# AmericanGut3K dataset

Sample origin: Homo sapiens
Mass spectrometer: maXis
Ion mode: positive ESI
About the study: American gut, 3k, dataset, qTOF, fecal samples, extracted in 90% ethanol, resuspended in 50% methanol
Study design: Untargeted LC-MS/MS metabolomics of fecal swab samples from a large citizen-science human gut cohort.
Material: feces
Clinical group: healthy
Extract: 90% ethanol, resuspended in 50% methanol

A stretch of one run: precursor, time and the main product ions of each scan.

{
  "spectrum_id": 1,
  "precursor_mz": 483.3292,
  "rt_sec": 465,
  "peak_list": [[123.1142, 6], [133.0891, 7], [165.0914, 5], [276.9815, 6], [312.2391, 6], [349.1116, 6], [480.5514, 8], [481.2848, 7], [481.3465, 100], [483.3255, 84]]
}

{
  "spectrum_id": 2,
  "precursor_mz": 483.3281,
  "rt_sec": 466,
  "peak_list": [[87.0487, 7], [139.1468, 8], [299.2960, 7], [370.8773, 5], [441.3465, 5], [481.2688, 8], [481.3521, 79], [481.4333, 6], [481.7814, 6], [483.3267, 100]]
}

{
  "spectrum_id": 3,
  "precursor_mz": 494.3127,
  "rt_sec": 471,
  "peak_list": [[89.0590, 13], [133.0844, 21], [171.1405, 8], [177.1161, 16], [267.2695, 5], [297.2741, 5], [298.2742, 5], [311.2948, 100], [312.2932, 13]]
}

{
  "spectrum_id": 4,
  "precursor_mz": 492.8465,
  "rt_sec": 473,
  "peak_list": [[89.0593, 19], [133.0857, 26], [155.1022, 4], [177.1134, 10], [221.1395, 4], [311.2953, 100], [312.2969, 20]]
}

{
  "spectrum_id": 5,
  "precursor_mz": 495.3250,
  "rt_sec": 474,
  "peak_list": [[87.0430, 2], [89.0593, 11], [133.0854, 12], [177.1087, 5], [221.1360, 2], [267.2685, 3], [311.2942, 54], [312.2989, 14], [495.3230, 100]]
}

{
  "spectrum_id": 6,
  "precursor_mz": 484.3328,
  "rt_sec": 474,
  "peak_list": [[85.1002, 5], [89.0576, 8], [95.0844, 7], [166.0886, 4], [267.2633, 6], [311.2938, 100], [312.2993, 31], [313.2971, 5]]
}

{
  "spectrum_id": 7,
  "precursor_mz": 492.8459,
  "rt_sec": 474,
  "peak_list": [[89.0609, 16], [133.0860, 20], [177.1120, 5], [199.1259, 6], [221.1322, 5], [267.2687, 6], [311.2943, 100], [312.2950, 20], [459.2973, 4]]
}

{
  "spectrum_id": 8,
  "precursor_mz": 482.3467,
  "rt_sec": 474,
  "peak_list": [[85.0992, 6], [89.0597, 11], [133.0856, 13], [144.0783, 6], [166.0915, 8], [188.1032, 7], [210.1142, 6], [267.2705, 9], [311.2964, 100], [312.2934, 19]]
}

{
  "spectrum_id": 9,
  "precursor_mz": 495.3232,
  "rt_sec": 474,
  "peak_list": [[87.0435, 1], [89.0585, 6], [124.0838, 1], [133.0846, 6], [155.0931, 1], [177.1106, 5], [221.1355, 1], [311.2948, 26], [312.3010, 3], [495.3225, 100]]
}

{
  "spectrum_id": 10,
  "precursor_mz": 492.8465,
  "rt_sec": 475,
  "peak_list": [[124.0801, 11], [133.0847, 20], [177.1150, 18], [221.1492, 18], [232.1336, 10], [311.2941, 100], [312.2997, 39], [313.2993, 12], [333.2100, 11], [477.3730, 10]]
}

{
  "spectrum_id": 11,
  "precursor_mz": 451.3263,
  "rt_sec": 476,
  "peak_list": [[89.0577, 33], [97.0975, 14], [98.9864, 13], [131.0757, 8], [133.0872, 33], [177.1112, 49], [183.1776, 15], [311.2936, 100], [312.2952, 54], [336.1564, 7]]
}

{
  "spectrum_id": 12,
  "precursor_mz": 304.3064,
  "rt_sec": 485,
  "peak_list": [[87.0408, 95], [247.1157, 100]]
}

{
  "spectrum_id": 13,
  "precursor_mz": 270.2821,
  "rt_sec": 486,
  "peak_list": [[111.1146, 9], [122.1043, 7], [156.0138, 8], [158.1546, 9], [230.1373, 5], [255.8779, 9], [270.2809, 100]]
}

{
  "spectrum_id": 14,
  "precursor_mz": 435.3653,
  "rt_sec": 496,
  "peak_list": [[95.0853, 5], [98.9839, 100], [116.9945, 17], [267.1736, 10], [271.0481, 4]]
}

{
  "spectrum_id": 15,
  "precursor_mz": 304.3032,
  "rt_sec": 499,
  "peak_list": [[80.0508, 4], [133.0675, 5], [185.1143, 7], [209.1477, 5], [304.3010, 100]]
}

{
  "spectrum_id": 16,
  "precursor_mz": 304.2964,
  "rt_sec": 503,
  "peak_list": [[212.2351, 6], [236.0233, 8], [302.3043, 4], [304.2990, 100]]
}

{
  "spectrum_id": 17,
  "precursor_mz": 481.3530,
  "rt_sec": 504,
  "peak_list": [[112.0783, 7], [117.0892, 8], [159.1157, 8], [239.1481, 10], [282.2738, 9], [311.3114, 8], [348.2490, 11], [426.3180, 8], [479.2001, 7], [481.3460, 100]]
}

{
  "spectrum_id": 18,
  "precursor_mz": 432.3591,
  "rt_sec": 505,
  "peak_list": [[98.9836, 100], [151.0767, 8], [152.0862, 6], [164.0866, 9], [166.0936, 8], [191.1062, 34], [211.2101, 6], [217.1246, 9], [430.2837, 10], [432.3595, 21]]
}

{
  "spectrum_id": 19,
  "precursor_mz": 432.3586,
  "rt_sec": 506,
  "peak_list": [[98.9841, 100], [116.9921, 9], [164.0830, 11], [189.0941, 9], [190.1028, 6], [191.1046, 12], [218.1351, 6], [267.1662, 6], [414.3541, 8], [432.3564, 19]]
}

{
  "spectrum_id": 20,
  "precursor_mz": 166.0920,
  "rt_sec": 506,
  "peak_list": [[115.9652, 15], [123.9676, 16], [124.0848, 100], [142.9669, 12], [148.0867, 13], [150.0707, 8], [150.1926, 10]]
}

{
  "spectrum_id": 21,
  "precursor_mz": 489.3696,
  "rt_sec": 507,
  "peak_list": [[97.1065, 7], [137.0616, 6], [195.1223, 7], [251.2066, 6], [311.2939, 100], [312.3005, 26], [405.7230, 6], [486.3589, 7], [487.3289, 22], [487.3616, 16]]
}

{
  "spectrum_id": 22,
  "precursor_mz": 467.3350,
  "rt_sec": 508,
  "peak_list": [[87.0405, 6], [135.1156, 7], [179.1393, 7], [211.1439, 6], [227.0001, 6], [227.1956, 8], [251.0728, 8], [372.8090, 6], [465.4328, 6], [467.3300, 100]]
}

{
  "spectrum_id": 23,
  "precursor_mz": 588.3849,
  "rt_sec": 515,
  "peak_list": [[117.0902, 6], [133.0856, 5], [173.1208, 5], [173.1588, 7], [175.1323, 6], [227.2015, 29], [255.2267, 4], [279.1905, 5], [586.4066, 8], [588.3879, 100]]
}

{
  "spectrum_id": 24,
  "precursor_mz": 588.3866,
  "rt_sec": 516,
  "peak_list": [[115.0722, 8], [115.1082, 8], [117.0895, 21], [227.1988, 19], [309.2810, 10], [311.3047, 11], [567.6080, 8], [586.0417, 9], [586.4189, 13], [588.3847, 100]]
}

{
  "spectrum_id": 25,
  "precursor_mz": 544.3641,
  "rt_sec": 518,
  "peak_list": [[106.9881, 5], [199.1682, 5], [227.1965, 21], [233.1719, 6], [255.2287, 8], [302.7087, 6], [533.9116, 6], [541.3765, 6], [542.3812, 11], [544.3585, 100]]
}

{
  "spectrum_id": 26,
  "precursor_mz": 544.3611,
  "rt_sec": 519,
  "peak_list": [[117.0884, 9], [186.1249, 6], [191.1797, 6], [199.1759, 8], [227.1984, 15], [465.9619, 6], [529.5063, 6], [541.3735, 8], [542.3719, 10], [544.3614, 100]]
}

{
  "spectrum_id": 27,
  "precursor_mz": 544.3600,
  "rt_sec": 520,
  "peak_list": [[117.0901, 8], [133.0837, 8], [171.1433, 18], [199.1744, 9], [227.2059, 10], [244.1689, 12], [368.2789, 10], [487.8484, 11], [542.3671, 12], [544.3621, 100]]
}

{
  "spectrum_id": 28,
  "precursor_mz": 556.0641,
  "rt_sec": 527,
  "peak_list": [[87.0440, 4], [117.0909, 16], [175.1329, 8], [186.1246, 6], [215.1450, 5], [233.1780, 4], [553.4080, 100], [554.4103, 36]]
}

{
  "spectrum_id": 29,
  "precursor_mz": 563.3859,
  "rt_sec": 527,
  "peak_list": [[95.0871, 24], [117.0904, 39], [121.0991, 29], [135.1198, 24], [153.1264, 21], [247.2371, 19], [265.2522, 100], [282.2803, 21], [283.2625, 88], [561.3290, 23]]
}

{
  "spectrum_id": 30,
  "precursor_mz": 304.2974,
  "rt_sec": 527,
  "peak_list": [[80.0486, 4], [162.9045, 2], [212.2381, 2], [216.1247, 2], [262.8352, 3], [267.2071, 2], [286.0862, 4], [289.1380, 3], [296.1509, 2], [304.3001, 100]]
}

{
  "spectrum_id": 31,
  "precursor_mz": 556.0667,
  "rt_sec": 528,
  "peak_list": [[81.0292, 20], [117.0918, 51], [154.1272, 14], [175.1365, 17], [186.1240, 24], [215.1421, 15], [265.2564, 42], [283.2633, 14], [553.4084, 100], [554.4136, 52]]
}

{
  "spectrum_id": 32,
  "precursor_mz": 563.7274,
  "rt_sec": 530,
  "peak_list": [[81.0299, 16], [135.1151, 14], [199.1689, 13], [247.2418, 37], [265.2518, 100], [273.1872, 18], [282.2814, 19], [283.2620, 47], [310.3124, 30], [561.3242, 34]]
}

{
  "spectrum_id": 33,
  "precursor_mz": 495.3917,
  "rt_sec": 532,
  "peak_list": [[90.0544, 7], [95.0823, 7], [98.9847, 100], [101.0977, 9], [116.9974, 11], [117.0892, 7], [173.0189, 7], [267.1664, 11], [457.3398, 9], [493.5507, 8]]
}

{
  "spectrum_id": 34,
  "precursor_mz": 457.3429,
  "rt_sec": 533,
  "peak_list": [[95.0857, 5], [162.1293, 7], [165.0864, 5], [185.9740, 7], [188.9020, 5], [189.1057, 9], [207.1223, 5], [423.3680, 7], [455.4136, 6], [457.3456, 100]]
}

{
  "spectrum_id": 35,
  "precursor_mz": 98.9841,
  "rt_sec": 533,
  "peak_list": [[82.0658, 4], [98.9839, 100]]
}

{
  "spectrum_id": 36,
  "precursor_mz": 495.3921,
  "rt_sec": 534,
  "peak_list": [[83.0504, 5], [98.9842, 100], [116.9952, 10], [132.0971, 5], [266.2132, 5], [267.1768, 7], [435.3555, 18], [436.3376, 7], [457.3456, 15], [493.5663, 6]]
}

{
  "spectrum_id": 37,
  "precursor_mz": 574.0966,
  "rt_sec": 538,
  "peak_list": [[81.0301, 22], [117.0900, 100], [175.1313, 36], [176.1439, 17], [186.1219, 23], [215.1477, 23], [221.1611, 17], [227.1977, 13], [233.1764, 61], [367.3773, 12]]
}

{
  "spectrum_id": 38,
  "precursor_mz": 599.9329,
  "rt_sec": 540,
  "peak_list": [[115.0743, 27], [166.0955, 33], [227.2062, 100], [233.1696, 27], [243.2350, 33], [255.2311, 99], [279.1824, 28], [340.2127, 27], [597.4257, 38], [599.9276, 62]]
}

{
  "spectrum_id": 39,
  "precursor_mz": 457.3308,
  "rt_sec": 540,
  "peak_list": [[195.1064, 71], [282.8356, 54], [286.2910, 100], [289.1589, 83], [383.2915, 69], [400.3988, 66], [447.2966, 63], [454.1610, 66], [455.3453, 66], [455.3816, 77]]
}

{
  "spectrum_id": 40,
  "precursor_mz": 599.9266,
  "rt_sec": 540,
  "peak_list": [[81.0301, 28], [87.0432, 63], [117.0908, 49], [144.1029, 33], [166.0974, 51], [227.2005, 100], [255.2326, 62], [373.3128, 36], [597.4428, 40], [599.9261, 70]]
}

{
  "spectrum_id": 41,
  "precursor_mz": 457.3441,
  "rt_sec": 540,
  "peak_list": [[87.0425, 9], [153.0005, 8], [172.1164, 8], [175.0749, 8], [289.1501, 10], [359.2028, 8], [400.0518, 9], [432.3250, 10], [455.3357, 20], [457.3477, 100]]
}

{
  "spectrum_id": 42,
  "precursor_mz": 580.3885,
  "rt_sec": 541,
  "peak_list": [[81.0288, 24], [117.0914, 27], [157.1086, 17], [215.1454, 42], [227.2014, 21], [273.1881, 22], [282.2809, 22], [299.3019, 23], [324.2924, 16], [580.3871, 100]]
}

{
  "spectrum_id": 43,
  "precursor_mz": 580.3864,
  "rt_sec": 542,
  "peak_list": [[99.0812, 16], [117.0892, 21], [215.1504, 11], [255.2307, 19], [256.2365, 10], [267.1752, 10], [282.2804, 12], [283.2731, 12], [564.5601, 11], [580.3937, 100]]
}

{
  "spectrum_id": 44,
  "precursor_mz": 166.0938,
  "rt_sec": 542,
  "peak_list": [[83.0607, 5], [84.0455, 4], [107.0588, 4], [108.0432, 5], [123.8543, 4], [124.0871, 86], [125.0823, 9], [166.0974, 100]]
}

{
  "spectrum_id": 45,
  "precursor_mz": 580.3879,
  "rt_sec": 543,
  "peak_list": [[215.1455, 19], [227.1993, 15], [233.1707, 14], [247.8253, 12], [255.2351, 28], [282.2790, 23], [324.2969, 20], [577.9074, 15], [578.4039, 14], [580.3900, 100]]
}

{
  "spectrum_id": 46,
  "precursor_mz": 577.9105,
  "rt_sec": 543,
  "peak_list": [[117.0909, 100], [175.1336, 38], [186.1256, 23], [255.2250, 20], [281.9535, 16], [341.3176, 33], [389.2581, 16], [435.3696, 15], [575.3865, 29], [576.4088, 27]]
}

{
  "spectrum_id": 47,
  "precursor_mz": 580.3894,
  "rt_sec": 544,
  "peak_list": [[87.0447, 11], [89.0587, 10], [98.9824, 16], [155.1208, 9], [175.1346, 10], [227.1972, 10], [253.2562, 10], [310.3063, 9], [436.3596, 11], [580.3904, 100]]
}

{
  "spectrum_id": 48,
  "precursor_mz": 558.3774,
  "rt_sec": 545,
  "peak_list": [[87.0411, 16], [117.0894, 14], [124.0852, 56], [206.1414, 11], [227.2026, 14], [255.2271, 17], [279.1682, 9], [555.8041, 9], [556.3719, 12], [558.3716, 100]]
}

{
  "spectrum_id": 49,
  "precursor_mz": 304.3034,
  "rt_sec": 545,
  "peak_list": [[80.0490, 3], [85.1000, 3], [162.9057, 2], [168.1059, 2], [213.0368, 2], [227.8745, 4], [304.3003, 100]]
}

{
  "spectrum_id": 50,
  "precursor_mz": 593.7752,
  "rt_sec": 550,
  "peak_list": [[117.0908, 100], [118.0923, 18], [175.1359, 49], [186.1224, 16], [215.1463, 22], [291.2166, 17], [309.3248, 18], [310.3094, 41], [429.2866, 27], [590.5146, 18]]
}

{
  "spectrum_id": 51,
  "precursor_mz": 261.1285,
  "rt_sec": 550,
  "peak_list": [[189.1009, 7], [207.6257, 13], [261.1286, 100]]
}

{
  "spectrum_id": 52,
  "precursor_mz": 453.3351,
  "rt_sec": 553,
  "peak_list": [[89.0561, 6], [98.9802, 7], [187.0373, 80], [188.0457, 6], [205.0509, 4], [401.8107, 7], [449.0293, 4], [451.1984, 4], [453.3372, 100]]
}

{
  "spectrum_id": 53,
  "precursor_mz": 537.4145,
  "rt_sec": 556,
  "peak_list": [[87.0452, 3], [101.0682, 6], [175.1334, 3], [195.1849, 2], [282.2765, 15], [355.0760, 2], [365.9800, 3], [367.1762, 2], [490.4505, 2], [537.4108, 100]]
}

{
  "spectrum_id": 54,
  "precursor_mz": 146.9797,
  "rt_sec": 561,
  "peak_list": [[85.0383, 6], [103.0504, 5], [104.0471, 25], [118.0624, 5], [121.9667, 7], [122.9674, 6], [123.9642, 100], [130.0248, 5], [133.9594, 28], [146.9816, 14]]
}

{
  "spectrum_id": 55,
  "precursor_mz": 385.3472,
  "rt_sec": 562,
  "peak_list": [[97.0653, 26], [109.0644, 24], [109.1022, 8], [123.1144, 8], [170.1617, 14], [216.9174, 8], [383.2129, 8], [383.2762, 14], [383.4500, 9], [385.3486, 100]]
}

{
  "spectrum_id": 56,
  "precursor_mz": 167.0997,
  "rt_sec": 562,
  "peak_list": [[84.0435, 4], [124.0858, 100], [125.0825, 40], [134.0603, 6], [139.1214, 5], [150.0644, 6], [167.1006, 25]]
}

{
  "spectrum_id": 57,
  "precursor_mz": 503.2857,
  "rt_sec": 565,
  "peak_list": [[80.9487, 8], [177.1681, 8], [287.2374, 12], [363.2373, 7], [423.4233, 7], [427.3274, 9], [458.2907, 10], [501.3414, 21], [501.3813, 8], [503.2849, 100]]
}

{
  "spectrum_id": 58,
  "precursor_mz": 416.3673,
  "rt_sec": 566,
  "peak_list": [[133.0874, 9], [147.0634, 9], [150.0662, 12], [151.0745, 47], [152.0843, 8], [178.0948, 8], [191.1046, 16], [192.1104, 10], [288.9405, 8], [416.3620, 100]]
}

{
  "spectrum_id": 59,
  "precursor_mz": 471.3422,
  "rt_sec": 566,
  "peak_list": [[104.9910, 5], [282.2727, 5], [427.2746, 5], [427.3927, 5], [468.4150, 5], [468.5298, 5], [469.1910, 5], [469.3254, 8], [469.4294, 7], [471.3373, 100]]
}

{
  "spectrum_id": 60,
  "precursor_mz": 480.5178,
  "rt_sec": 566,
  "peak_list": [[83.9395, 6], [87.0457, 6], [133.0844, 6], [238.1714, 5], [284.2850, 7], [311.1320, 13], [329.1283, 6], [414.3764, 5], [477.3211, 6], [480.5156, 100]]
}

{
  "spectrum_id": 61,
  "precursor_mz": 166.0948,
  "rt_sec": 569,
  "peak_list": [[124.0876, 70], [125.0805, 7], [139.0886, 3], [150.0618, 3], [166.0980, 100]]
}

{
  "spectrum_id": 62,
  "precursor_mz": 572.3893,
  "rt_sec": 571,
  "peak_list": [[133.0871, 11], [227.2034, 25], [460.2523, 12], [475.2817, 11], [553.4235, 11], [569.3442, 15], [569.4772, 11], [570.3112, 17], [570.4175, 93], [572.3968, 100]]
}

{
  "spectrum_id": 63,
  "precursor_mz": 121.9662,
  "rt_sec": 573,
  "peak_list": [[121.9344, 4], [121.9658, 100], [122.0714, 10], [122.0960, 20]]
}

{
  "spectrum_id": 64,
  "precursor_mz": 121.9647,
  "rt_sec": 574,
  "peak_list": [[95.0591, 6], [107.0709, 6], [121.9650, 100]]
}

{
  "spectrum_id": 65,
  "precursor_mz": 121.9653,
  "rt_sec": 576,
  "peak_list": [[103.9536, 3], [121.9660, 100]]
}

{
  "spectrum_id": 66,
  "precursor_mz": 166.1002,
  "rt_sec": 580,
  "peak_list": [[108.0568, 3], [119.1057, 4], [124.0873, 74], [125.0864, 3], [149.0675, 4], [166.0977, 100]]
}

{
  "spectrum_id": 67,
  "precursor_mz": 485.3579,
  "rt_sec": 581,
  "peak_list": [[90.9755, 13], [111.1181, 16], [119.0073, 42], [155.0869, 14], [183.0865, 18], [426.3256, 16], [482.4040, 18], [483.2520, 15], [483.3722, 14], [485.3522, 100]]
}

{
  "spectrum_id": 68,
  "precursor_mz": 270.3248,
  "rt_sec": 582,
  "peak_list": [[101.0697, 93], [135.0042, 96], [149.0669, 61], [155.9536, 100], [173.0789, 64], [211.0403, 96], [214.9911, 96]]
}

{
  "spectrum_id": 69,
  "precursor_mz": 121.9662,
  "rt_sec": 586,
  "peak_list": [[97.5115, 5], [99.3050, 3], [121.9658, 100]]
}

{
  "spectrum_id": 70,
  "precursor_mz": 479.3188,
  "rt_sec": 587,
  "peak_list": [[98.9838, 46], [100.1386, 5], [124.9411, 12], [158.9626, 15], [226.9482, 6], [245.0985, 6], [311.1436, 6], [334.1947, 8], [435.3708, 6], [479.3235, 100]]
}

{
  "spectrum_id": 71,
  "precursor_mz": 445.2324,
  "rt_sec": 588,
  "peak_list": [[141.0533, 6], [145.0985, 6], [162.0670, 7], [199.1445, 9], [207.1129, 7], [364.9712, 7], [425.6902, 9], [443.1773, 7], [443.3041, 53], [443.3325, 100]]
}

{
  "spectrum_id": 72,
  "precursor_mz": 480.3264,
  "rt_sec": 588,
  "peak_list": [[98.9817, 25], [123.1160, 29], [124.9374, 45], [196.0092, 21], [283.1668, 20], [372.1516, 26], [432.3560, 19], [478.1960, 29], [478.3047, 37], [480.3223, 100]]
}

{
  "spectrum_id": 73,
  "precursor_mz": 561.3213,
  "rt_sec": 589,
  "peak_list": [[124.0854, 15], [126.0633, 9], [127.0840, 8], [168.0410, 15], [226.9521, 9], [282.2577, 10], [558.2870, 9], [559.3821, 100], [559.5085, 27], [561.3253, 95]]
}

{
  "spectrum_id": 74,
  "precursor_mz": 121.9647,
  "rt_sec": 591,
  "peak_list": [[109.9652, 3], [121.9660, 100]]
}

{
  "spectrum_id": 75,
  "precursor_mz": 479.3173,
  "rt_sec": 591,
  "peak_list": [[85.0997, 8], [98.9837, 32], [121.0170, 6], [124.9404, 9], [159.1196, 6], [163.1510, 5], [247.8003, 7], [267.1713, 9], [477.3151, 6], [479.3243, 100]]
}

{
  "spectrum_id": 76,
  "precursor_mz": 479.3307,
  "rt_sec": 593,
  "peak_list": [[98.9830, 100], [149.0599, 36], [208.9123, 23], [239.0889, 24], [267.1791, 47], [282.2831, 27], [352.1822, 26], [365.1938, 28], [383.2682, 44], [396.9942, 23]]
}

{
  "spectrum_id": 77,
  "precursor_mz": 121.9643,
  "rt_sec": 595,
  "peak_list": [[121.1037, 5], [121.9659, 100], [122.0697, 11], [122.0908, 5]]
}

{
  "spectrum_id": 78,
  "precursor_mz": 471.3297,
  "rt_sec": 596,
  "peak_list": [[208.9876, 10], [231.1940, 7], [240.0132, 12], [287.9588, 6], [304.9743, 7], [400.9531, 8], [468.4533, 8], [468.5447, 6], [469.4434, 7], [471.3266, 100]]
}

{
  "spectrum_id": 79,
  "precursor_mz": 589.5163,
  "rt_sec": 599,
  "peak_list": [[117.0929, 9], [293.2834, 11], [295.1461, 6], [311.2976, 13], [586.4169, 12], [586.5176, 12], [586.9109, 6], [587.4090, 17], [587.5485, 31], [589.5200, 100]]
}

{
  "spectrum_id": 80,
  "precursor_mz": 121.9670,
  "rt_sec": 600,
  "peak_list": [[121.0975, 2], [121.9658, 100], [122.0248, 4], [122.0677, 5], [122.0968, 10]]
}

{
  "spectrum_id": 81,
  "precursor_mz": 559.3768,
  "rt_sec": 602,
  "peak_list": [[163.0921, 6], [168.0350, 7], [189.1620, 10], [232.0649, 6], [254.9874, 6], [457.2859, 7], [515.3148, 19], [556.2366, 6], [556.3622, 11], [559.3823, 100]]
}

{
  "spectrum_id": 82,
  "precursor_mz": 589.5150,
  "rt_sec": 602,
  "peak_list": [[171.1361, 15], [181.1642, 11], [305.2495, 10], [307.2590, 15], [311.2982, 22], [586.4854, 10], [587.4152, 14], [587.4872, 14], [587.5639, 26], [589.5232, 100]]
}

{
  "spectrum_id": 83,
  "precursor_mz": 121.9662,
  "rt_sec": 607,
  "peak_list": [[98.9481, 3], [121.9665, 100]]
}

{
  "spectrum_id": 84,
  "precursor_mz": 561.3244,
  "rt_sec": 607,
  "peak_list": [[241.1039, 6], [266.8512, 7], [310.3151, 6], [427.2562, 6], [479.3285, 6], [515.3226, 9], [519.2651, 7], [559.3849, 54], [559.5180, 38], [561.3212, 100]]
}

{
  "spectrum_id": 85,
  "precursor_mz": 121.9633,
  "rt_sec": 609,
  "peak_list": [[81.0477, 3], [82.9361, 1], [98.9396, 1], [103.9567, 1], [121.9658, 100]]
}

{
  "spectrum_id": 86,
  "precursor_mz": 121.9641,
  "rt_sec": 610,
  "peak_list": [[121.9654, 100], [122.0579, 2], [122.0972, 3]]
}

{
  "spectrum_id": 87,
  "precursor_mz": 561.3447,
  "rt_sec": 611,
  "peak_list": [[124.0879, 6], [242.1537, 6], [265.0698, 7], [282.2733, 6], [302.9305, 8], [516.3282, 8], [518.9722, 7], [558.6709, 6], [559.3776, 100], [559.5205, 17]]
}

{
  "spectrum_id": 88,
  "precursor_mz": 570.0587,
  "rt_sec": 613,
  "peak_list": [[99.1140, 10], [133.0926, 15], [173.1526, 10], [247.1708, 11], [269.0153, 9], [457.3671, 11], [527.3584, 12], [557.9764, 8], [567.2928, 14], [570.0620, 100]]
}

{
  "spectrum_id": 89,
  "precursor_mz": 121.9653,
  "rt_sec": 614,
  "peak_list": [[85.3501, 3], [92.4979, 3], [121.9653, 100]]
}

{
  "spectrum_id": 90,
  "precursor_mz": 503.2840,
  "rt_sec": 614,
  "peak_list": [[128.9430, 6], [216.9186, 4], [254.0368, 6], [311.2826, 7], [457.2845, 11], [500.9899, 5], [501.2960, 5], [501.3340, 4], [501.3754, 7], [503.2841, 100]]
}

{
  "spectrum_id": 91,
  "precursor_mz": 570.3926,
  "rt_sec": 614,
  "peak_list": [[211.0471, 17], [215.9962, 16], [227.1960, 14], [303.2912, 15], [369.1385, 14], [434.2779, 16], [437.1948, 15], [567.4949, 15], [568.5580, 22], [570.3962, 100]]
}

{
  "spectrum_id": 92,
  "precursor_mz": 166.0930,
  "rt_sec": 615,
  "peak_list": [[83.0523, 6], [124.0452, 5], [124.0872, 100], [125.0715, 5], [148.0840, 7], [150.0638, 5]]
}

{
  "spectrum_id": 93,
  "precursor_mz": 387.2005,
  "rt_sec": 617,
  "peak_list": [[80.9466, 7], [189.9495, 8], [264.7199, 11], [321.1763, 9], [336.9182, 13], [341.1934, 17], [385.2486, 16], [385.2791, 11], [385.3054, 16], [387.1985, 100]]
}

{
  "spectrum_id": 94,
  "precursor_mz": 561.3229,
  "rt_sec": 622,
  "peak_list": [[124.0829, 6], [195.1027, 5], [215.0671, 5], [262.2578, 7], [515.3162, 13], [559.3197, 6], [559.3782, 83], [559.5075, 20], [559.5540, 7], [561.3229, 100]]
}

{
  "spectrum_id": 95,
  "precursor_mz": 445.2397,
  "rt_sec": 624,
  "peak_list": [[169.0387, 8], [233.1712, 7], [278.0974, 9], [300.9975, 7], [315.1911, 8], [371.9612, 8], [399.2337, 14], [443.3071, 32], [443.3396, 35], [445.2443, 100]]
}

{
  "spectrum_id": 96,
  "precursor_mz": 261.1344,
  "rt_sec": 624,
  "peak_list": [[91.9806, 9], [105.0014, 9], [126.0238, 8], [191.9021, 11], [235.0463, 5], [261.1324, 100]]
}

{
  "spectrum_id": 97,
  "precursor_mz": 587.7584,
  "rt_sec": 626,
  "peak_list": [[115.1089, 93], [173.1487, 89], [193.1615, 66], [272.1915, 77], [305.1881, 100], [330.2001, 93], [350.8972, 75], [389.2655, 75], [389.8870, 66], [483.2313, 89]]
}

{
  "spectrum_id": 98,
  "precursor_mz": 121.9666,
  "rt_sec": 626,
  "peak_list": [[121.9660, 100], [122.0986, 3]]
}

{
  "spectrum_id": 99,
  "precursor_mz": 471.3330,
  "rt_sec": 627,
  "peak_list": [[233.1094, 7], [234.0193, 7], [236.9931, 9], [253.8823, 10], [269.0030, 7], [468.4153, 9], [469.3293, 7], [471.3315, 100]]
}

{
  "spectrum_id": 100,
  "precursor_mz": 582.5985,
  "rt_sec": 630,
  "peak_list": [[161.1502, 11], [254.0514, 9], [281.2880, 13], [282.2792, 100], [299.3061, 19], [302.2794, 10], [348.2916, 10], [537.5317, 65], [538.5460, 29], [539.5566, 10]]
}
